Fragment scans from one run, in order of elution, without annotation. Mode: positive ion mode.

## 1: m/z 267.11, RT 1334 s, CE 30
{225.14, 100}
{65.53, 54}
{62.97, 49}
{74.21, 47}
{84.64, 45}
{68.19, 43}
{77.42, 42}
{80.85, 41}
{214.58, 40}
{68.12, 40}
{96.44, 39}
{68.24, 39}
{68.21, 38}
{71.14, 38}

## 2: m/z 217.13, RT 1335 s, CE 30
{68.18, 100}
{62.91, 97}
{82.31, 96}
{62.94, 91}
{65.54, 89}
{76.10, 88}
{102.36, 81}
{102.36, 79}
{107.76, 79}
{81.73, 79}
{108.29, 78}
{102.10, 77}
{81.07, 77}
{148.77, 75}

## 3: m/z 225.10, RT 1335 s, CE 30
{68.05, 100}
{77.89, 98}
{152.60, 92}
{65.35, 91}
{66.97, 90}
{156.09, 85}
{71.14, 85}
{126.95, 82}
{217.46, 82}
{84.19, 82}
{53.52, 81}
{74.09, 81}
{104.69, 80}
{60.30, 79}

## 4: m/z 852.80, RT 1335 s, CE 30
{222.88, 100}
{65.46, 40}
{839.06, 28}
{783.32, 26}
{359.21, 25}
{68.72, 25}
{94.14, 25}
{372.97, 25}
{150.23, 25}
{63.21, 25}
{68.22, 24}
{91.07, 24}
{88.15, 23}
{781.72, 23}

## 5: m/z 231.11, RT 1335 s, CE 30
{221.67, 100}
{63.05, 24}
{135.09, 24}
{145.52, 24}
{66.91, 22}
{65.45, 21}
{65.65, 21}
{164.79, 20}
{90.27, 20}
{117.17, 20}
{74.25, 19}
{107.77, 19}
{119.54, 19}
{68.20, 19}

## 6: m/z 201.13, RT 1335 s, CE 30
{134.90, 100}
{82.84, 98}
{77.34, 96}
{65.45, 96}
{71.01, 95}
{90.38, 94}
{57.92, 93}
{88.07, 89}
{157.91, 88}
{126.20, 86}
{103.71, 83}
{77.62, 76}
{97.24, 73}

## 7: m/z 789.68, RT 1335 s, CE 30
{221.54, 100}
{301.49, 38}
{593.78, 23}
{133.75, 21}
{270.65, 21}
{102.10, 20}
{68.16, 19}
{731.21, 18}
{284.05, 18}
{279.24, 18}
{65.45, 18}
{248.29, 17}
{462.73, 17}
{71.26, 17}

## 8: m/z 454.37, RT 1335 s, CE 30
{221.52, 100}
{221.54, 49}
{301.48, 34}
{71.78, 23}
{442.64, 22}
{63.42, 22}
{61.00, 22}
{68.86, 22}
{66.58, 22}
{68.68, 22}
{408.18, 21}
{126.86, 21}
{248.87, 21}
{130.32, 21}

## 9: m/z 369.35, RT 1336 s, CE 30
{224.83, 100}
{64.95, 50}
{354.21, 50}
{70.45, 46}
{120.47, 46}
{61.30, 46}
{64.84, 46}
{154.99, 45}
{62.41, 44}
{197.82, 44}
{312.40, 44}
{224.84, 43}
{57.39, 42}
{62.47, 42}

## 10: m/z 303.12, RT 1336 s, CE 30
{301.48, 100}
{301.50, 57}
{290.10, 55}
{78.53, 54}
{276.78, 53}
{62.47, 53}
{60.08, 53}
{112.62, 52}
{73.55, 52}
{199.51, 50}
{83.79, 50}
{119.25, 49}
{67.70, 49}
{83.93, 48}

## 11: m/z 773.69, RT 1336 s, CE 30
{301.50, 100}
{301.48, 97}
{55.05, 58}
{526.19, 54}
{63.19, 53}
{745.57, 52}
{436.57, 51}
{148.58, 50}
{60.62, 49}
{580.18, 49}
{61.39, 49}
{78.02, 48}
{519.51, 48}
{329.80, 47}

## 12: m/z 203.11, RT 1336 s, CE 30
{146.06, 100}
{172.78, 99}
{88.70, 98}
{100.88, 95}
{84.10, 94}
{71.62, 89}
{186.12, 89}
{100.84, 86}
{63.05, 85}
{98.08, 83}
{72.48, 81}
{65.56, 80}
{68.20, 79}
{110.54, 79}

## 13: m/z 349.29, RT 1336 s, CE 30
{221.78, 100}
{221.79, 44}
{301.48, 35}
{68.24, 31}
{88.65, 29}
{60.62, 28}
{173.96, 27}
{63.04, 27}
{301.50, 26}
{95.25, 26}
{71.14, 25}
{71.09, 25}
{71.15, 25}
{76.86, 25}

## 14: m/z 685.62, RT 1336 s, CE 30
{301.48, 100}
{641.27, 31}
{257.28, 29}
{448.52, 28}
{52.60, 27}
{217.20, 27}
{50.81, 27}
{302.52, 27}
{126.64, 26}
{318.79, 26}
{154.55, 25}
{61.37, 25}
{254.93, 25}
{92.59, 24}

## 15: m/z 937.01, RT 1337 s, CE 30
{301.50, 100}
{68.24, 67}
{674.63, 63}
{150.55, 59}
{88.67, 57}
{68.18, 55}
{891.70, 53}
{217.53, 53}
{184.95, 51}
{533.30, 50}
{210.66, 48}
{88.68, 48}
{84.64, 48}
{85.84, 47}

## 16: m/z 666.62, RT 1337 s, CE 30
{301.49, 100}
{65.56, 35}
{65.45, 32}
{77.36, 32}
{263.38, 30}
{522.24, 29}
{275.18, 29}
{275.01, 29}
{92.02, 29}
{158.80, 28}
{101.00, 28}
{50.57, 28}
{333.61, 28}
{136.67, 28}

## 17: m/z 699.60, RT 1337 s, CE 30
{224.80, 100}
{71.02, 54}
{409.00, 53}
{103.33, 53}
{516.47, 52}
{637.67, 50}
{308.48, 50}
{119.45, 49}
{154.30, 46}
{77.72, 46}
{200.02, 45}
{77.38, 45}
{208.41, 44}
{361.56, 44}

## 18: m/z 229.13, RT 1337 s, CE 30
{224.80, 100}
{159.83, 63}
{58.08, 60}
{71.75, 60}
{190.04, 59}
{68.72, 56}
{61.50, 55}
{70.62, 55}
{53.52, 54}
{68.83, 52}
{74.80, 52}
{66.07, 51}
{66.30, 50}
{57.24, 49}

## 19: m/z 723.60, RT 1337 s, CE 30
{222.38, 100}
{301.49, 33}
{65.55, 24}
{68.27, 24}
{68.39, 23}
{167.94, 23}
{65.61, 22}
{76.72, 22}
{88.80, 22}
{68.28, 22}
{65.54, 22}
{448.15, 21}
{196.29, 21}
{504.69, 21}

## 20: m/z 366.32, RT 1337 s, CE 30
{221.80, 100}
{301.49, 36}
{102.30, 22}
{322.15, 20}
{188.89, 20}
{74.18, 19}
{80.92, 19}
{157.52, 19}
{194.60, 19}
{148.83, 19}
{63.02, 19}
{71.04, 19}
{191.17, 18}
{134.61, 18}

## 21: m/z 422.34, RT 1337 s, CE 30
{301.50, 100}
{301.48, 88}
{74.12, 63}
{65.45, 56}
{71.07, 54}
{68.20, 54}
{68.15, 53}
{396.83, 50}
{77.32, 50}
{145.56, 50}
{241.04, 46}
{87.41, 45}
{57.12, 44}
{256.72, 44}

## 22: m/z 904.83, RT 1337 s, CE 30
{225.62, 100}
{70.89, 70}
{369.14, 68}
{65.41, 67}
{475.79, 65}
{660.55, 65}
{227.00, 65}
{150.14, 64}
{806.36, 63}
{341.19, 63}
{110.96, 63}
{65.38, 61}
{97.21, 61}
{287.69, 60}

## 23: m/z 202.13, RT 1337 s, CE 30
{178.28, 100}
{71.69, 95}
{151.28, 95}
{67.64, 91}
{58.88, 90}
{70.39, 86}
{134.59, 86}
{56.59, 85}
{158.50, 83}
{169.79, 83}
{198.08, 80}
{197.65, 80}
{66.10, 77}
{58.91, 77}

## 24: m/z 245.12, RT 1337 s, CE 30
{222.72, 100}
{65.49, 28}
{140.19, 27}
{101.60, 24}
{68.10, 24}
{149.18, 24}
{65.48, 24}
{65.52, 23}
{126.28, 23}
{183.40, 21}
{68.25, 21}
{71.16, 21}
{105.58, 20}
{73.60, 19}

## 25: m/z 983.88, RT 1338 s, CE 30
{224.86, 100}
{68.17, 82}
{68.10, 80}
{77.27, 76}
{834.51, 76}
{794.50, 72}
{542.15, 70}
{124.26, 69}
{637.79, 67}
{542.34, 67}
{402.90, 65}
{224.85, 64}
{116.17, 62}
{408.96, 62}

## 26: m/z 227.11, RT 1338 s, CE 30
{224.85, 100}
{63.47, 52}
{169.47, 51}
{81.60, 51}
{135.04, 50}
{150.55, 46}
{110.19, 45}
{61.13, 44}
{60.85, 44}
{96.69, 44}
{76.95, 40}

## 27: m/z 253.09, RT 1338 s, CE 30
{159.72, 100}
{111.23, 97}
{65.48, 94}
{71.00, 94}
{77.40, 88}
{50.58, 85}
{107.57, 84}
{119.58, 82}
{97.44, 80}
{120.84, 79}
{74.24, 79}
{88.67, 78}
{77.37, 78}
{83.01, 78}

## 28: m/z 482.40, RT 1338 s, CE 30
{222.11, 100}
{68.15, 29}
{350.36, 27}
{74.21, 27}
{241.47, 27}
{442.24, 26}
{192.46, 26}
{209.78, 26}
{280.64, 24}
{208.10, 24}
{65.50, 24}
{98.17, 23}
{133.44, 23}
{81.97, 23}

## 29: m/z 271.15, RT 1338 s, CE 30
{221.68, 100}
{62.88, 18}
{71.05, 17}
{172.28, 17}
{111.25, 17}
{68.14, 16}
{155.70, 15}
{97.37, 14}
{65.98, 14}
{71.07, 14}
{71.05, 14}
{217.43, 13}

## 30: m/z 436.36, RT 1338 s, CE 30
{224.26, 100}
{261.07, 43}
{59.10, 42}
{207.06, 40}
{184.84, 40}
{65.45, 39}
{68.13, 38}
{72.74, 37}
{204.64, 37}
{169.21, 37}
{291.34, 36}
{62.91, 36}
{142.11, 36}
{114.21, 35}

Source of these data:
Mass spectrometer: Thermo Q Exactive HF-X Orbitrap
Run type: pooled QC
Method: reversed phase C30, polarity switching
This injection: sec fraction: QC Pool; sample source: Plasma VLDL Fraction; material: Blood (plasma)
Title: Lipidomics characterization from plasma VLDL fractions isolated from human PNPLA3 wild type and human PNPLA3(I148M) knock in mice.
